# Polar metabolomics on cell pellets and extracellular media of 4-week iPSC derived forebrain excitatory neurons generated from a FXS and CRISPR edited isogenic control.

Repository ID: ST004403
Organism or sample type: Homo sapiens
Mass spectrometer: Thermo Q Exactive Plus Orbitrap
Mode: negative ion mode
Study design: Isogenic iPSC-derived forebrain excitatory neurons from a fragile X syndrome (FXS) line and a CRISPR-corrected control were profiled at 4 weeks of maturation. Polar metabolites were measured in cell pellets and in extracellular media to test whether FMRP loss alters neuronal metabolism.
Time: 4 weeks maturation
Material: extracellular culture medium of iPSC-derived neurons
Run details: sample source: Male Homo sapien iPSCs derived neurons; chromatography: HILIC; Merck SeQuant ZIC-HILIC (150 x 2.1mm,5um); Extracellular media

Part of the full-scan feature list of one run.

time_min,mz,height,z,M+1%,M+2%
9.36,162.066,3.6e5,-,-,-
9.36,108.019,3.5e5,-,-,-
9.36,189.078,3.4e5,-,-,-
9.36,140.011,3.2e5,-,-,-
9.36,93.008,3.1e5,-,-,-
9.36,160.051,2.9e5,-,-,-
9.36,425.035,2.9e5,-,-,-
9.36,144.056,2.8e5,-,-,-
9.36,173.046,2.7e5,-,-,-
9.36,177.077,2.6e5,-,-,-
9.36,202.073,2.6e5,-,-,-
9.36,198.078,2.6e5,-,-,-
9.36,146.071,2.4e5,-,-,-
9.36,116.024,2.3e5,-,-,-
9.36,135.055,2.2e5,-,-,-
9.36,201.077,2.1e5,-,-,-
9.36,133.040,2.0e5,-,-,-
9.36,119.024,1.9e5,-,-,-
9.36,190.073,1.9e5,-,-,-
9.36,174.067,1.8e5,-,-,-
9.36,213.089,1.8e5,-,-,-
9.36,164.046,1.8e5,-,-,-
9.36,188.057,1.8e5,-,-,-
9.36,184.062,1.7e5,-,-,-
9.36,196.062,1.7e5,-,-,-
9.36,216.089,1.7e5,-,-,-
9.36,152.046,1.6e5,-,-,-
9.36,89.013,1.6e5,-,-,-
9.36,183.067,1.6e5,-,-,-
9.36,135.030,1.6e5,-,-,-
9.36,158.046,1.5e5,-,-,-
9.36,228.089,1.5e5,-,-,-
9.36,199.062,1.5e5,-,-,-
9.36,96.055,1.4e5,-,-,-
9.36,164.082,1.4e5,-,-,-
9.36,212.094,1.4e5,-,-,-
9.36,150.030,1.4e5,-,-,-
9.36,225.089,1.4e5,-,-,-
9.36,161.082,1.4e5,-,-,-
9.36,156.056,1.3e5,-,-,-
9.36,200.057,1.3e5,-,-,-
9.36,203.093,1.3e5,-,-,-
9.36,138.030,1.2e5,-,-,-
9.36,169.051,1.1e5,-,-,-
9.36,133.059,1.1e5,-,-,-
9.38,114.027,3.6e5,-,-,-
9.38,429.034,3.1e5,1,20,-
9.38,84.008,2.8e5,-,-,-
9.38,176.027,1.9e5,-,-,-
9.38,356.037,1.8e5,1,7,-
9.38,626.089,1.5e5,-,-,-
9.38,193.061,1.3e5,-,-,-
9.38,641.060,1.3e5,-,-,-
9.39,603.091,5.5e5,1,33,-
9.39,411.065,1.9e5,-,-,-
9.41,841.111,2.8e5,1,36,-
9.43,76.969,8.2e5,-,-,-
9.43,73.028,3.1e5,-,-,-
9.43,96.976,2.7e5,-,-,-
9.43,413.075,1.8e5,-,-,-
9.43,395.091,1.1e5,-,-,-
9.45,163.024,7.9e5,-,-,-
9.45,157.013,6.3e5,-,-,-
9.45,129.055,4.9e5,-,-,-
9.45,96.968,4.6e5,-,-,-
9.48,85.028,8.9e5,-,-,-
9.48,193.027,6.2e5,-,-,-
9.48,193.054,2.9e5,-,-,-
9.48,193.047,2.6e5,-,-,-
9.48,193.017,2.2e5,-,-,-
9.48,193.120,1.6e5,-,-,-
9.48,411.024,1.5e5,1,26,-
9.48,90.026,1.1e5,-,-,-
9.50,78.958,6.6e5,-,-,-
9.53,71.012,4.0e5,-,-,-
9.53,529.020,2.2e5,-,-,-
9.53,99.007,1.7e5,-,-,-
9.53,105.018,1.6e5,-,-,-
9.53,193.049,1.5e5,-,-,-
9.53,376.975,1.3e5,-,-,-
9.55,115.002,6.3e5,-,-,-
9.55,335.043,2.9e5,1,16,2
9.55,83.013,1.5e5,-,-,-
9.55,381.085,1.2e5,-,-,-
9.57,312.995,1.0e6,1,6,3
9.57,136.051,6.1e5,-,-,-
9.57,314.958,3.2e5,-,-,-
9.57,332.969,1.9e5,-,-,-
9.57,228.089,1.8e5,-,-,-
9.57,190.073,1.8e5,-,-,-
9.57,214.073,1.7e5,-,-,-
9.57,201.078,1.7e5,-,-,-
9.57,213.089,1.7e5,-,-,-
9.57,158.046,1.5e5,-,-,-
9.57,410.972,1.5e5,-,-,-
9.57,225.089,1.4e5,-,-,-
9.57,174.078,1.4e5,-,-,-
9.57,114.018,1.4e5,-,-,-
9.57,117.020,1.4e5,-,-,-
9.57,150.030,1.3e5,-,-,-
9.57,205.073,1.2e5,-,-,-
9.57,229.084,1.2e5,-,-,-
9.57,505.212,1.1e5,1,35,-
9.60,291.013,7.2e5,1,10,-
9.60,368.990,1.7e5,1,5,-
9.60,298.998,1.4e5,-,-,-
9.60,280.068,9.0e5,1,11,2
9.60,482.096,2.1e5,1,21,-
9.62,296.045,2.7e5,1,13,-
9.62,432.953,1.4e5,-,-,-
9.65,265.148,1.5e5,-,-,-
9.65,250.057,1.4e5,-,-,-
9.67,178.061,1.3e5,-,-,-
9.67,89.013,1.2e5,-,-,-
9.72,314.906,2.2e5,-,-,-
9.72,236.903,1.3e5,-,-,-
9.74,119.034,3.4e5,-,-,-
9.74,176.935,3.4e5,-,-,-
9.74,170.996,2.2e5,-,-,-
9.75,336.888,1.2e5,-,-,-
9.77,174.946,6.0e5,-,-,-
9.77,194.946,4.5e5,-,-,-
9.77,254.913,3.0e5,-,-,-
9.77,252.924,3.0e5,-,-,-
9.77,234.914,2.2e5,-,-,-
9.77,149.008,1.4e5,-,-,-
9.77,297.153,1.3e5,1,18,-
9.79,207.014,2.9e5,-,-,-
9.79,312.892,1.2e5,-,-,-
9.81,192.052,1.6e5,-,-,-
9.81,126.055,1.6e5,-,-,-
9.81,238.093,1.1e5,-,-,-
9.84,216.928,4.8e5,-,-,-
9.84,136.039,1.8e5,-,-,-
9.84,198.917,1.3e5,-,-,-
9.86,121.028,3.5e5,-,-,-
9.89,265.121,1.6e5,-,-,-
9.91,191.057,1.1e6,-,-,-
9.91,200.094,1.1e6,-,-,-
9.91,119.060,1.0e6,-,-,-
9.91,89.013,1.0e6,-,-,-
9.91,204.089,1.0e6,-,-,-
9.91,76.003,9.2e5,-,-,-
9.91,203.093,9.2e5,-,-,-
9.91,151.050,9.0e5,-,-,-
9.91,200.057,8.7e5,-,-,-
9.91,165.077,7.9e5,-,-,-
9.91,191.093,7.9e5,-,-,-
9.91,137.046,7.8e5,-,-,-
9.91,75.007,7.8e5,-,-,-
9.91,177.041,6.7e5,-,-,-
9.91,232.084,6.2e5,-,-,-
9.91,190.062,5.9e5,-,-,-
9.91,84.008,4.2e5,-,-,-
9.91,217.084,3.5e5,-,-,-
9.91,188.082,3.3e5,-,-,-
9.91,231.100,3.2e5,-,-,-
9.91,206.068,3.1e5,-,-,-
9.91,256.084,3.1e5,-,-,-
9.91,180.041,3.0e5,-,-,-
9.91,190.081,2.8e5,-,-,-
9.91,152.082,2.5e5,-,-,-
9.91,202.062,2.5e5,-,-,-
9.91,176.093,2.2e5,-,-,-
9.91,278.116,2.1e5,-,-,-
9.91,126.066,1.8e5,-,-,-
9.91,248.079,1.8e5,-,-,-
9.91,269.080,1.7e5,-,-,-
9.91,223.083,1.6e5,-,-,-
9.91,266.105,1.5e5,-,-,-
9.91,236.078,1.4e5,-,-,-
9.91,247.084,1.4e5,-,-,-
9.91,254.080,1.4e5,-,-,-
9.91,183.031,1.4e5,-,-,-
9.91,222.100,1.4e5,-,-,-
9.91,104.034,1.4e5,-,-,-
9.91,295.106,1.2e5,-,-,-
9.91,226.073,7.1e5,-,-,-
9.91,270.100,1.9e5,-,-,-
9.91,299.126,1.4e5,-,-,-
9.93,147.030,1.1e6,-,-,-
9.93,178.061,1.1e6,-,-,-
9.93,123.019,1.1e6,-,-,-
9.93,134.071,1.0e6,-,-,-
9.93,161.082,9.9e5,-,-,-
9.93,196.062,9.7e5,-,-,-
9.93,159.030,9.3e5,-,-,-
9.93,169.051,9.2e5,-,-,-
9.93,199.062,9.1e5,-,-,-
9.93,113.034,9.1e5,-,-,-
9.93,193.072,9.1e5,-,-,-
9.93,96.055,8.8e5,-,-,-
9.93,132.019,8.6e5,-,-,-
9.93,158.035,8.5e5,-,-,-
9.93,114.018,8.4e5,-,-,-
9.93,133.059,8.3e5,-,-,-
9.93,176.046,7.9e5,-,-,-
9.93,135.067,7.9e5,-,-,-
9.93,143.035,7.8e5,-,-,-
9.93,158.071,7.6e5,-,-,-
9.93,104.024,7.3e5,-,-,-
9.93,118.004,7.3e5,-,-,-
9.93,135.019,6.8e5,-,-,-
9.93,182.046,6.3e5,-,-,-
9.93,100.039,6.2e5,-,-,-
9.93,117.045,6.2e5,-,-,-
9.93,149.035,6.1e5,-,-,-
9.93,180.077,6.1e5,-,-,-
9.93,79.029,5.9e5,-,-,-
9.93,213.078,5.8e5,-,-,-
9.93,127.050,5.5e5,-,-,-
9.93,98.035,5.4e5,-,-,-
9.93,97.003,5.3e5,-,-,-
9.93,215.093,5.1e5,-,-,-
9.93,94.040,5.0e5,-,-,-
9.93,219.088,5.0e5,-,-,-
9.93,188.093,5.0e5,-,-,-
9.93,146.046,4.6e5,-,-,-
9.93,144.019,4.5e5,-,-,-
9.93,126.030,4.4e5,-,-,-
9.93,141.020,4.4e5,-,-,-
9.93,153.030,4.1e5,-,-,-
9.93,215.068,3.8e5,-,-,-
9.93,155.045,3.6e5,-,-,-
9.93,123.066,3.6e5,-,-,-
9.93,182.056,3.5e5,-,-,-
9.93,95.060,3.3e5,-,-,-
9.93,137.071,3.2e5,-,-,-
9.93,215.057,3.2e5,-,-,-
9.93,125.071,3.1e5,-,-,-
9.93,264.101,3.1e5,-,-,-
9.93,194.056,3.1e5,-,-,-
9.93,186.041,3.1e5,-,-,-
9.93,126.019,3.0e5,-,-,-
9.93,216.052,3.0e5,-,-,-
9.93,167.057,3.0e5,-,-,-
9.93,96.044,3.0e5,-,-,-
9.93,100.998,3.0e5,-,-,-
9.93,168.077,2.9e5,-,-,-
9.93,192.088,2.8e5,-,-,-
9.93,174.030,2.8e5,-,-,-
9.93,250.085,2.5e5,-,-,-
9.93,127.014,2.4e5,-,-,-
9.93,165.066,2.3e5,-,-,-
9.93,197.046,2.2e5,-,-,-
9.93,72.008,2.2e5,-,-,-
9.93,199.098,2.1e5,-,-,-
9.93,233.068,2.1e5,-,-,-
9.93,112.003,2.0e5,-,-,-
9.93,85.039,2.0e5,-,-,-
9.93,205.109,1.9e5,-,-,-
9.93,256.121,1.8e5,-,-,-
9.93,102.009,1.8e5,-,-,-
9.93,161.054,1.7e5,-,-,-
9.93,229.092,1.6e5,-,-,-
9.93,161.035,1.6e5,-,-,-
9.93,151.025,1.5e5,-,-,-
9.93,254.069,1.4e5,-,-,-
9.93,154.040,1.3e5,-,-,-
9.93,224.068,1.2e5,-,-,-
9.93,291.112,1.1e5,-,-,-
9.96,96.008,9.1e5,-,-,-
9.96,230.105,6.3e5,1,5,-
9.96,271.095,3.0e5,-,-,-
9.96,139.014,2.9e5,-,-,-
9.96,96.032,2.0e5,-,-,-
9.96,261.111,1.7e5,-,-,-
9.96,287.127,1.5e5,-,-,-
9.96,71.012,1.5e5,-,-,-
9.96,229.109,1.4e5,-,-,-
9.96,241.074,1.3e5,-,-,-
9.96,310.106,1.2e5,-,-,-
9.96,311.127,1.2e5,-,-,-
9.98,88.039,3.4e5,-,-,-
9.98,263.125,3.1e5,-,-,-
9.98,213.985,3.1e5,-,-,-
9.98,263.098,2.9e5,-,-,-
9.98,189.051,1.9e5,-,-,-
9.98,122.043,1.6e5,-,-,-
10.00,228.089,1.1e6,-,-,-
10.00,237.089,6.3e5,-,-,-
10.00,227.068,3.7e5,-,-,-
10.00,234.100,3.0e5,-,-,-
10.00,132.030,2.3e5,-,-,-
10.00,283.095,2.0e5,-,-,-
10.00,227.094,2.0e5,-,-,-
10.00,225.078,2.0e5,-,-,-
10.00,276.101,1.9e5,1,17,-
10.00,232.120,1.7e5,-,-,-
10.00,84.044,1.7e5,-,-,-
10.00,280.132,1.4e5,-,-,-
10.00,324.122,1.4e5,-,-,-
10.00,296.090,1.2e5,-,-,-
10.00,227.057,1.2e5,-,-,-
10.00,307.106,1.1e5,-,-,-
10.01,321.122,1.2e5,-,-,-
10.03,160.062,1.0e6,-,-,-
10.03,74.023,9.5e5,-,-,-
10.03,142.040,8.7e5,-,-,-
10.03,140.046,8.1e5,-,-,-
10.03,162.078,8.0e5,-,-,-
10.03,164.082,7.7e5,-,-,-
10.03,217.073,7.1e5,-,-,-
10.03,151.062,6.9e5,-,-,-
10.03,115.029,6.8e5,-,-,-
10.03,112.039,6.4e5,-,-,-
10.03,73.016,6.0e5,-,-,-
10.03,115.014,4.9e5,-,-,-
10.03,84.019,4.7e5,-,-,-
10.03,119.035,4.5e5,-,-,-
10.03,123.030,4.5e5,-,-,-
10.03,165.041,4.2e5,-,-,-
10.03,100.003,3.8e5,-,-,-
10.03,109.003,3.7e5,-,-,-
10.03,122.024,3.7e5,-,-,-
10.03,115.050,3.4e5,-,-,-
10.03,116.034,3.4e5,-,-,-
10.03,168.041,3.3e5,-,-,-
10.03,141.066,3.0e5,-,-,-
10.03,149.071,2.8e5,-,-,-
10.03,192.041,2.3e5,-,-,-
10.03,176.093,1.9e5,-,-,-
10.03,195.052,1.7e5,-,-,-
10.03,219.052,1.6e5,-,-,-
10.05,156.056,1.0e6,-,-,-
10.05,139.050,9.8e5,-,-,-
10.05,138.030,9.6e5,-,-,-
10.05,135.030,9.6e5,-,-,-
10.05,110.024,6.9e5,-,-,-
10.05,176.082,6.3e5,-,-,-
10.05,224.094,4.7e5,-,-,-
10.05,187.073,4.6e5,-,-,-
10.05,207.088,4.4e5,-,-,-
10.05,122.071,4.0e5,-,-,-
10.05,174.041,3.6e5,-,-,-
10.05,141.030,3.4e5,-,-,-
10.05,178.073,3.4e5,-,-,-
10.05,214.109,3.3e5,-,-,-
10.05,153.066,3.3e5,-,-,-
10.05,136.014,3.1e5,-,-,-
10.05,137.054,3.1e5,-,-,-
10.05,211.062,2.7e5,-,-,-
10.05,107.060,2.7e5,-,-,-
10.05,139.061,2.6e5,-,-,-
10.05,181.072,2.4e5,-,-,-
10.05,156.041,2.2e5,-,-,-
10.05,148.070,2.2e5,-,-,-
10.05,195.088,2.1e5,-,-,-
10.05,178.081,1.9e5,-,-,-
10.05,241.121,1.6e5,-,-,-
10.05,271.132,1.6e5,-,-,-
10.05,243.064,1.3e5,-,-,-
10.05,275.090,1.3e5,-,-,-
10.05,233.079,1.2e5,-,-,-
10.05,225.053,1.1e5,-,-,-
10.08,183.067,1.1e6,-,-,-
10.08,80.964,7.2e5,-,-,-
10.08,203.057,6.3e5,-,-,-
10.08,257.116,3.9e5,1,6,-
10.08,246.100,3.8e5,1,7,-
10.08,218.104,3.7e5,-,-,-
10.08,187.098,2.8e5,-,-,-
10.08,170.072,2.7e5,-,-,-
10.08,294.111,2.3e5,-,-,-
10.08,221.104,2.3e5,-,-,-
10.08,145.015,2.0e5,-,-,-
10.08,206.057,2.0e5,-,-,-
10.08,247.095,1.9e5,-,-,-
10.08,284.127,1.8e5,-,-,-
10.08,106.016,1.7e5,-,-,-
10.08,147.038,1.7e5,-,-,-
10.08,226.093,1.6e5,-,-,-
10.08,208.072,1.6e5,-,-,-
10.08,262.095,1.5e5,-,-,-
10.08,209.058,1.5e5,-,-,-
10.08,306.111,1.4e5,-,-,-
10.08,286.106,1.3e5,-,-,-
10.08,245.068,1.2e5,-,-,-
10.08,301.106,1.2e5,-,-,-
10.08,224.069,1.1e5,-,-,-
10.08,256.103,1.1e5,1,28,-
10.10,121.028,3.8e5,-,-,-
10.10,100.984,1.6e5,-,-,-
10.12,101.060,4.4e5,-,-,-
10.12,281.108,2.2e5,-,-,-
10.12,144.043,1.9e5,-,-,-
10.12,136.039,1.6e5,-,-,-
10.15,225.089,1.1e6,-,-,-
10.15,255.100,8.1e5,-,-,-
10.15,243.100,7.8e5,-,-,-
10.15,241.084,7.5e5,-,-,-
10.15,240.089,6.7e5,-,-,-
10.15,239.105,6.7e5,-,-,-
10.15,229.084,6.1e5,-,-,-
10.15,244.084,5.5e5,-,-,-
10.15,242.105,5.3e5,-,-,-
10.15,253.084,4.9e5,-,-,-
10.15,223.074,4.9e5,-,-,-
10.15,267.100,4.8e5,-,-,-
10.15,230.068,4.6e5,-,-,-
